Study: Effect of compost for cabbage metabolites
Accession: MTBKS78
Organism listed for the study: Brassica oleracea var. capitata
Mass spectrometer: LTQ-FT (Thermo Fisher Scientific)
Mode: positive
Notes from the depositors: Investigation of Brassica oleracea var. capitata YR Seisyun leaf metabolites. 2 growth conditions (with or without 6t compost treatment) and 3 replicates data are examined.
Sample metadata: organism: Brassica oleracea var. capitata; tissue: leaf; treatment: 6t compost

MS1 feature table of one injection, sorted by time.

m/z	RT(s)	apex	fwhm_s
405.447	1649	1.0e4	272
405.199	1649	9.7e3	23
142.097	1651	1.1e4	18
224.185	1653	1.5e4	13
379.043	1653	1.1e4	90
559.362	1655	8.4e3	94
1101.764	1655	7.5e3	25
382.029	1659	2.2e4	29
610.273	1659	2.0e4	49
308.000	1659	1.8e4	25
495.114	1659	1.6e4	50
142.097	1659	1.1e4	34
657.264	1659	7.0e3	11
726.326	1662	9.0e3	19
579.269	1662	8.6e3	13
391.284	1664	9.2e3	58
304.646	1666	9.3e3	45
198.185	1671	1.1e4	12
612.289	1671	1.1e4	17
249.206	1673	1.8e4	33
609.233	1673	9.0e3	50
405.201	1673	7.4e3	64
309.997	1676	1.6e4	81
266.232	1678	4.7e4	45
1147.755	1680	1.2e4	29
540.592	1682	8.3e3	31
382.029	1684	2.2e4	19
117.590	1684	1.1e4	46
1104.704	1684	1.1e4	33
189.018	1684	1.1e4	44
391.284	1686	8.8e3	29
224.185	1689	1.6e4	32
117.589	1689	1.1e4	47
612.289	1693	1.2e4	65
266.232	1696	4.4e4	100
199.029	1696	1.0e4	32
540.939	1698	1.0e4	31
812.421	1698	9.4e3	35
308.000	1700	1.6e4	33
249.206	1703	1.7e4	20
380.040	1703	1.4e4	29
833.518	1703	1.3e4	60
324.207	1703	9.7e3	54
1123.721	1703	7.1e3	20
811.400	1705	2.6e4	49
1124.602	1705	7.1e3	27
382.028	1709	1.9e4	11
810.954	1709	1.2e4	71
381.035	1711	3.2e4	42
1141.657	1711	1.1e4	15
377.032	1713	1.6e4	236
189.018	1716	1.2e4	44
239.212	1716	6.7e3	24
188.016	1718	2.0e4	49
559.363	1718	9.4e3	21
405.460	1718	8.1e3	20
308.000	1720	1.4e4	11
811.902	1720	1.3e4	79
304.646	1720	9.3e3	55
382.029	1722	2.0e4	13
611.264	1722	7.1e3	38
380.037	1724	1.9e4	17
810.874	1726	4.3e4	1160
249.206	1729	1.7e4	20
626.278	1729	9.6e3	17
610.305	1729	9.5e3	80
579.270	1729	8.4e3	40
609.233	1731	1.1e4	31
1118.794	1731	7.7e3	18
378.017	1731	6.7e3	138
241.074	1733	1.3e4	62
726.346	1733	1.1e4	27
551.853	1736	1.8e4	10
308.000	1736	1.4e4	53
198.185	1736	1.2e4	78
812.414	1736	1.0e4	13
223.481	1738	8.3e3	25
1146.753	1740	1.1e4	17
540.928	1740	9.2e3	44
142.097	1740	8.9e3	33
188.019	1743	1.6e4	36
188.016	1745	1.9e4	31
380.037	1749	1.3e4	8
143.118	1749	7.1e3	15
381.035	1753	3.0e4	29
1147.753	1753	1.0e4	28
1118.764	1756	1.2e4	114
541.280	1758	2.6e4	17
309.997	1758	1.4e4	32
811.877	1758	8.2e3	95
833.518	1758	8.0e3	10
469.339	1760	9.0e3	150
224.185	1762	1.7e4	19
405.209	1762	1.1e4	83
812.419	1762	1.0e4	41
249.206	1764	1.7e4	40
540.603	1766	9.8e3	21
810.453	1766	9.4e3	84
469.347	1766	7.4e3	39
188.021	1769	9.1e3	41
